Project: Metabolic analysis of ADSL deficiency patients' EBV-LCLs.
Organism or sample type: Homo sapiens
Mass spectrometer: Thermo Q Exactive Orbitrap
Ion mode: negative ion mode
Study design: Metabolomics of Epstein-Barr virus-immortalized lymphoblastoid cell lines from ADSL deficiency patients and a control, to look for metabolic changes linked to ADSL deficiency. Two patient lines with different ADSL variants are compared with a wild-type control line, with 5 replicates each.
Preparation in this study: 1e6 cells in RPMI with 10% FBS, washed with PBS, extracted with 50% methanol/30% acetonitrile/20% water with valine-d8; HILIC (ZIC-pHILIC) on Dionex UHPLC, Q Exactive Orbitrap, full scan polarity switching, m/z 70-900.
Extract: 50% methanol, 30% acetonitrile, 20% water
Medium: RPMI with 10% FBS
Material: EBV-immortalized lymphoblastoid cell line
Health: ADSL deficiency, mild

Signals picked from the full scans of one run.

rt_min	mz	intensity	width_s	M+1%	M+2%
4.12	366.167	6.9e4	18	-	-
4.12	123.045	5.8e4	5	-	-
4.14	102.056	5.3e5	6	9	-
4.14	80.012	4.3e5	13	-	-
4.14	111.020	3.7e5	45	-	-
4.14	128.052	1.5e5	8	-	-
4.14	103.015	8.0e4	15	-	-
4.14	258.081	6.2e4	20	-	-
4.14	281.140	5.9e4	11	-	-
4.14	325.156	5.1e4	15	-	-
4.16	148.041	6.6e4	9	-	-
4.16	123.009	6.0e4	30	-	-
4.16	179.071	5.4e4	14	-	-
4.18	128.043	2.4e5	30	-	-
4.18	146.040	8.1e4	9	-	-
4.20	297.071	2.9e5	16	-	-
4.20	90.971	2.2e5	232	-	-
4.20	349.126	1.0e5	22	-	-
4.20	191.108	5.2e4	16	-	-
4.22	125.900	2.5e5	20	-	-
4.22	130.095	9.6e4	15	-	-
4.22	201.113	6.8e4	30	-	-
4.22	208.029	6.5e4	14	-	-
4.22	170.090	6.3e4	10	-	-
4.22	155.046	4.9e4	23	-	-
4.24	128.031	4.2e5	9	-	-
4.24	307.167	9.1e4	150	-	-
4.27	187.072	5.2e5	30	-	-
4.27	126.020	2.1e5	30	-	-
4.27	219.167	1.0e5	141	-	-
4.27	281.112	1.0e5	10	-	-
4.27	130.082	9.4e4	6	-	-
4.27	269.140	5.7e4	33	-	-
4.29	129.056	5.0e5	25	-	-
4.29	80.012	4.0e5	133	-	-
4.29	144.030	4.0e5	33	-	-
4.29	74.025	2.9e5	19	-	-
4.29	96.960	8.8e4	8	-	-
4.29	330.172	6.3e4	16	-	-
4.29	272.884	5.3e4	11	-	-
4.29	239.093	5.1e4	18	-	-
4.31	131.084	7.8e4	13	-	-
4.31	332.004	5.5e4	136	-	-
4.31	195.139	5.3e4	13	-	-
4.33	148.050	1.7e5	30	-	-
4.33	146.064	7.9e4	8	-	-
4.33	136.863	7.4e4	29	-	-
4.33	84.046	6.6e4	20	-	-
4.33	219.209	5.5e4	13	-	-
4.33	231.087	5.3e4	33	-	-
4.33	130.103	5.3e4	11	-	-
4.33	173.057	5.2e4	15	-	-
4.33	299.123	5.0e4	6	-	-
4.35	231.024	2.4e5	30	-	-
4.35	125.900	2.4e5	8	-	-
4.35	168.028	2.1e5	34	-	-
4.35	146.040	1.3e5	19	-	-
4.35	72.009	7.0e4	10	-	-
4.35	273.993	6.2e4	24	-	-
4.37	147.043	8.9e4	27	-	-
4.37	130.095	7.5e4	15	-	-
4.37	147.066	5.3e4	89	-	-
4.39	264.109	7.2e4	21	-	-
4.39	238.979	5.8e4	16	-	-
4.39	241.108	5.7e4	51	-	-
4.39	230.028	5.2e4	19	-	-
4.39	207.078	4.9e4	18	-	-
4.41	202.109	8.6e4	16	-	-
4.41	208.020	7.3e4	28	-	-
4.41	204.088	6.5e4	24	-	-
4.41	348.092	6.2e4	15	-	-
4.43	178.815	4.4e5	110	-	-
4.43	160.062	1.2e5	27	-	-
4.43	134.865	1.1e5	67	-	-
4.43	160.098	7.8e4	18	-	-
4.43	158.119	7.2e4	20	-	-
4.43	297.135	5.8e4	29	-	-
4.43	346.995	4.9e4	15	-	-
4.45	189.041	3.5e5	32	-	-
4.45	165.077	1.8e5	14	-	-
4.45	208.098	6.0e4	25	-	-
4.45	143.916	5.9e4	66	-	-
4.45	219.088	5.0e4	11	-	-
4.47	320.011	3.7e5	29	11	-
4.47	125.900	2.8e5	6	-	-
4.47	104.035	2.3e5	30	-	-
4.47	132.868	1.9e5	76	-	-
4.47	146.052	1.6e5	30	-	-
4.47	177.040	6.3e4	20	-	-
4.47	149.024	5.3e4	24	-	-
4.47	207.830	5.3e4	89	-	-
4.47	397.989	5.0e4	19	-	-
4.50	146.051	1.4e5	29	-	-
4.50	337.907	7.1e4	85	-	-
4.50	135.971	6.9e4	25	-	-
4.50	70.030	5.7e4	21	-	-
4.52	180.813	2.0e5	111	-	-
4.52	119.035	1.8e5	32	-	-
4.52	315.082	8.2e4	23	-	-
4.52	271.119	5.8e4	52	-	-
4.52	314.148	5.7e4	10	-	-
4.52	283.156	5.6e4	44	-	-
4.54	124.991	3.1e5	28	-	-
4.54	176.002	1.8e5	29	-	-
4.54	160.949	4.9e4	54	-	-
4.54	184.098	4.8e4	20	-	-
4.56	125.900	2.9e5	5	-	-
4.56	146.040	1.2e5	14	-	-
4.56	262.145	8.9e4	126	-	-
4.56	283.069	5.1e4	19	-	-
4.56	221.801	5.1e4	23	-	-
4.56	207.088	4.8e4	86	-	-
4.58	130.095	9.3e4	9	-	-
4.58	245.103	5.9e4	27	-	-
4.58	94.993	4.8e4	42	-	-
4.60	118.051	5.2e4	58	-	-
4.62	73.030	5.3e5	120	-	-
4.62	116.072	5.1e5	20	-	-
4.62	178.072	5.0e5	18	-	-
4.62	125.900	2.1e5	8	-	-
4.62	192.034	1.6e5	29	-	-
4.62	130.092	1.1e5	38	-	-
4.62	130.082	1.0e5	34	-	-
4.62	185.022	6.4e4	29	-	-
4.62	277.145	5.5e4	27	-	-
4.62	343.064	4.9e4	19	-	-
4.64	102.020	3.6e5	30	-	-
4.64	193.072	1.1e5	172	-	-
4.64	149.046	6.4e4	29	-	-
4.66	85.030	4.7e5	59	-	-
4.66	177.034	9.0e4	32	-	-
4.69	304.053	3.1e5	19	-	-
4.69	170.079	1.3e5	15	-	-
4.69	283.164	9.6e4	13	-	-
4.69	260.129	7.5e4	129	-	-
4.69	233.078	7.0e4	13	-	-
4.69	143.046	5.3e4	22	-	-
4.69	346.012	4.8e4	8	-	-
4.69	193.051	4.8e4	37	-	-
4.71	267.074	4.3e5	17	11	-
4.71	114.936	1.3e5	21	-	-
4.71	199.007	1.0e5	159	-	-
4.71	130.083	9.4e4	17	-	-
4.71	296.074	5.1e4	13	-	-
4.73	167.035	8.2e4	32	-	-
4.73	130.083	6.5e4	10	-	-
4.73	281.140	5.2e4	17	-	-
4.75	115.040	5.3e5	160	-	-
4.75	125.900	2.3e5	8	-	-
4.75	214.071	8.9e4	32	-	-
4.75	94.977	5.8e4	11	-	-
4.75	211.098	5.8e4	65	-	-
4.75	256.094	5.4e4	24	-	-
4.77	186.077	5.4e4	61	-	-
4.79	203.068	3.2e5	29	-	-
4.79	185.046	8.3e4	114	-	-
4.81	114.936	1.2e5	8	-	-
4.83	83.036	7.2e4	115	-	-
4.83	301.121	5.3e4	14	-	-
4.86	444.199	6.5e4	52	-	-
4.86	188.982	5.8e4	15	-	-
4.88	233.022	6.7e4	15	-	-
4.90	125.900	2.2e5	9	-	-
4.90	319.077	5.3e4	11	-	-
4.92	322.009	2.2e5	20	-	-
4.92	137.036	1.7e5	34	-	-
4.92	114.936	1.2e5	22	-	-
4.92	195.906	9.9e4	78	-	-
4.92	232.026	6.9e4	18	-	-
4.92	219.161	5.2e4	43	-	-
4.92	255.124	5.0e4	35	-	-
4.94	188.036	1.1e5	19	-	-
4.94	193.087	4.8e4	106	-	-
4.96	121.051	3.8e5	18	-	-
4.96	76.970	3.1e5	38	-	-
4.96	80.917	2.9e5	77	-	-
4.96	94.993	6.1e4	25	-	-
4.96	219.208	5.8e4	39	-	-
4.96	267.160	5.3e4	63	-	-
4.98	103.999	4.9e5	58	-	-
4.98	157.025	3.2e5	28	-	-
4.98	72.993	5.3e4	63	-	-
5.00	174.962	5.1e4	57	-	-
5.02	125.900	1.9e5	5	-	-
5.05	130.059	5.1e4	49	-	-
5.07	113.036	1.8e5	30	-	-
5.07	168.050	1.8e5	294	-	-
5.07	134.973	7.6e4	110	-	-
5.09	76.970	2.9e5	8	-	-
5.09	297.244	5.0e4	85	-	-
5.09	159.030	4.9e4	128	-	-
5.11	219.143	6.1e4	47	-	-
5.13	125.900	2.5e5	8	-	-
5.13	194.940	6.0e4	87	-	-
5.15	290.030	8.3e4	99	-	-
5.15	109.041	5.4e4	96	-	-
5.19	139.976	6.3e4	119	-	-
5.21	206.047	1.8e5	134	-	-
5.21	283.078	1.4e5	64	-	-
5.24	128.072	8.2e4	120	-	-
5.24	219.140	5.3e4	46	-	-
5.26	76.970	3.0e5	10	-	-
5.26	125.900	2.4e5	15	-	-
5.26	225.065	7.5e4	16	-	-
5.26	310.878	5.2e4	53	-	-
5.26	216.099	5.0e4	23	-	-
5.28	259.130	7.7e4	51	-	-
5.28	234.922	5.0e4	87	-	-
5.30	180.034	1.5e5	24	-	-
5.30	214.022	7.9e4	19	-	-
5.30	116.960	7.5e4	92	-	-
5.30	173.057	5.8e4	35	-	-
5.32	96.985	9.1e4	120	-	-
5.34	162.960	5.4e5	120	-	-
5.34	152.030	1.6e5	23	-	-
5.34	268.925	9.1e4	67	-	-
5.38	219.161	5.0e4	20	-	-
5.40	272.884	9.3e4	85	-	-
5.45	334.897	2.0e5	80	-	-
5.45	250.037	1.3e5	121	-	-
5.45	400.869	1.3e5	72	-	-
5.47	125.900	2.0e5	15	-	-
5.47	272.922	7.1e4	81	-	-
5.47	152.996	7.0e4	29	-	-
5.47	298.047	5.7e4	15	-	-
5.47	155.947	5.3e4	27	-	-
5.47	183.066	4.8e4	92	-	-
5.49	232.925	4.0e5	80	-	-
5.49	117.929	5.7e4	48	-	-
5.51	76.970	3.0e5	16	-	-
5.51	222.915	5.1e4	67	-	-
5.53	102.056	6.1e5	119	6	-
5.53	194.906	5.1e5	119	-	-
5.53	310.903	6.7e4	81	-	-
5.53	99.020	6.2e4	99	-	-
5.53	242.079	5.3e4	19	-	-
5.53	202.072	4.9e4	15	-	-
5.55	123.902	6.3e5	44	-	-
5.55	105.936	4.5e5	54	-	-
5.55	110.000	1.4e5	18	-	-
5.55	114.936	1.2e5	14	-	-
5.55	94.985	5.4e4	23	-	-
5.57	173.957	3.0e5	89	-	-
5.57	313.931	9.9e4	76	-	-
5.59	235.954	2.2e5	91	-	-
5.59	170.102	9.8e4	115	-	-
5.59	156.955	5.7e4	64	-	-
5.61	154.947	3.9e5	99	-	-
5.61	174.955	2.0e5	101	-	-
5.61	92.996	8.2e4	124	-	-
5.61	233.924	7.3e4	67	-	-
5.64	78.919	4.3e5	58	-	-
5.64	167.058	2.1e5	256	-	-
5.64	294.904	2.1e5	92	-	-
5.66	228.932	5.6e5	106	-	-
5.66	243.062	3.8e5	18	13	-
5.66	188.939	2.4e5	121	-	-
5.66	146.082	1.4e5	19	-	-
5.66	220.083	4.9e4	51	-	-
5.66	108.046	4.9e4	44	-	-
5.68	85.030	4.2e5	19	-	-
5.68	206.950	1.5e5	102	-	-
5.68	312.012	1.3e5	92	-	-
5.70	105.019	1.4e5	30	-	-
5.70	158.851	6.4e4	32	-	-
5.70	219.160	4.8e4	14	-	-
5.72	80.917	6.1e5	16	-	-
5.72	222.765	5.1e5	63	-	-
5.72	224.763	3.6e5	39	-	-
5.74	220.767	2.1e5	34	-	-
5.74	312.915	9.9e4	91	-	-
5.74	377.984	9.2e4	87	-	-
5.74	171.078	6.2e4	47	-	-
5.74	94.992	5.4e4	19	-	-
5.76	226.761	1.0e5	38	-	-
5.76	204.913	7.0e4	88	-	-
5.78	85.030	4.4e5	14	-	-
5.78	252.884	3.5e5	32	-	-
5.78	135.030	3.4e5	5	-	-
5.78	114.936	1.4e5	19	-	-
5.78	266.741	9.9e4	43	-	-
5.78	156.943	7.7e4	119	-	-
5.78	160.849	7.4e4	37	-	-
5.78	94.984	6.2e4	28	-	-
5.78	84.991	5.6e4	78	-	-
5.78	163.897	5.3e4	28	-	-
5.78	163.077	5.1e4	111	-	-
5.78	257.103	5.1e4	29	-	-
5.80	254.882	3.6e5	32	-	-
5.80	76.970	3.1e5	43	-	-
5.80	125.900	1.6e5	10	-	-
5.80	300.009	1.4e5	24	-	-
5.80	302.007	1.2e5	24	-	-
5.80	332.860	8.2e4	27	-	-
5.80	258.782	6.6e4	24	-	-
5.82	142.917	4.0e5	28	-	-
5.82	219.209	5.0e4	31	-	-
5.82	346.995	4.8e4	29	-	-
5.85	103.999	5.0e5	57	-	-
5.85	140.978	1.2e5	113	-	-
5.85	330.862	9.1e4	26	-	-
5.85	132.030	7.9e4	30	-	-
5.85	247.784	5.0e4	26	-	-
5.87	260.980	5.5e4	23	-	-
5.87	213.114	5.1e4	13	-	-
5.87	315.003	5.1e4	8	-	-
5.89	167.852	4.8e5	29	-	-
5.89	140.919	4.0e5	26	8	-
5.89	249.782	7.7e4	25	-	-
5.89	191.104	6.8e4	19	-	-
5.89	258.982	5.1e4	28	-	-
5.89	252.169	5.1e4	50	-	-
5.91	171.848	2.1e5	32	-	-
5.93	118.005	6.6e4	50	-	-
5.95	149.046	3.2e5	33	-	-
5.95	165.894	5.2e4	20	-	-
5.97	156.067	1.6e5	6	-	-
5.97	268.740	7.8e4	52	-	-
5.99	146.966	2.9e5	92	-	-
5.99	204.088	8.0e4	39	-	-
5.99	94.984	5.3e4	18	-	-
5.99	442.016	4.8e4	18	-	-
6.01	244.906	7.4e4	93	-	-
6.01	336.051	7.4e4	18	-	-
6.01	376.044	7.1e4	18	-	-
6.01	220.110	5.6e4	15	-	-
6.04	298.087	3.0e5	21	8	-
6.04	124.108	1.1e5	5	-	-
6.04	208.104	1.0e5	21	-	-
6.04	226.109	7.6e4	43	-	-
6.04	239.093	5.7e4	78	-	-
6.04	224.093	5.5e4	31	-	-
6.04	219.144	5.3e4	4	-	-
6.06	271.234	1.8e5	16	-	-
6.06	381.204	7.6e4	121	-	-
6.06	216.831	7.0e4	11	-	-
6.06	94.978	6.2e4	95	-	-
6.06	270.079	6.2e4	11	-	-
6.06	263.183	5.9e4	16	-	-
6.08	96.978	2.9e5	30	-	-
6.08	125.119	8.7e4	21	-	-
6.08	271.119	6.4e4	26	-	-
6.08	225.077	6.3e4	50	-	-
6.10	123.116	5.1e5	21	-	-
6.10	125.900	4.5e5	18	-	-
6.10	127.897	2.0e5	20	-	-
6.10	164.114	1.5e5	21	-	-
6.10	212.093	5.0e4	16	-	-
6.12	220.008	2.3e5	30	-	-
6.12	221.801	1.4e5	14	-	-
6.14	223.798	1.7e5	14	-	-
6.14	124.126	1.5e5	21	-	-
6.14	225.796	9.1e4	14	-	-
6.14	124.107	7.9e4	9	-	-
6.14	124.128	7.0e4	18	-	-
6.14	346.872	6.5e4	10	-	-
6.14	223.109	5.7e4	8	-	-
6.14	169.051	5.0e4	9	-	-
6.16	134.895	4.9e5	5	-	-
6.16	124.135	7.3e4	11	-	-
6.18	212.024	1.6e5	30	-	-
6.18	182.081	7.5e4	10	-	-
6.20	261.167	6.8e4	10	-	-
6.20	286.891	5.9e4	11	-	-
6.22	124.108	6.1e4	8	-	-
6.22	94.984	5.1e4	20	-	-
6.22	172.024	5.1e4	38	-	-
6.22	325.985	4.9e4	10	-	-
6.24	102.056	5.2e5	21	-	-
6.24	151.061	3.8e5	21	-	-
6.24	181.087	5.8e4	23	-	-
6.26	135.045	2.2e5	8	-	-
6.26	246.898	9.0e4	11	-	-
6.26	317.972	5.3e4	5	-	-
6.26	253.087	5.1e4	30	-	-
6.26	94.993	5.1e4	23	-	-
6.29	115.059	2.8e5	6	-	-
6.29	180.926	1.9e5	11	-	-
6.29	178.843	5.6e4	13	-	-
6.29	140.934	4.8e4	13	-	-
6.31	172.015	1.5e5	10	-	-
6.31	224.013	1.0e5	16	-	-
6.31	264.161	7.5e4	14	-	-
6.31	182.923	5.8e4	13	-	-
6.33	158.944	9.0e4	11	-	-
6.33	200.890	6.6e4	11	-	-
6.33	238.885	6.2e4	8	-	-
6.35	92.928	4.6e5	6	-	-
6.35	198.892	9.2e4	14	-	-
6.37	230.986	5.8e4	92	-	-
6.37	180.840	5.2e4	23	-	-
6.39	94.925	5.5e5	7	-	-
6.39	73.030	4.1e5	6	-	-
6.39	176.843	6.8e4	28	-	-
6.39	250.835	4.9e4	11	-	-
6.41	85.030	4.4e5	18	-	-
6.41	308.996	2.3e5	26	-	-
6.41	154.037	8.2e4	10	-	-
6.41	172.842	6.8e4	14	-	-
6.41	131.013	6.7e4	24	-	-
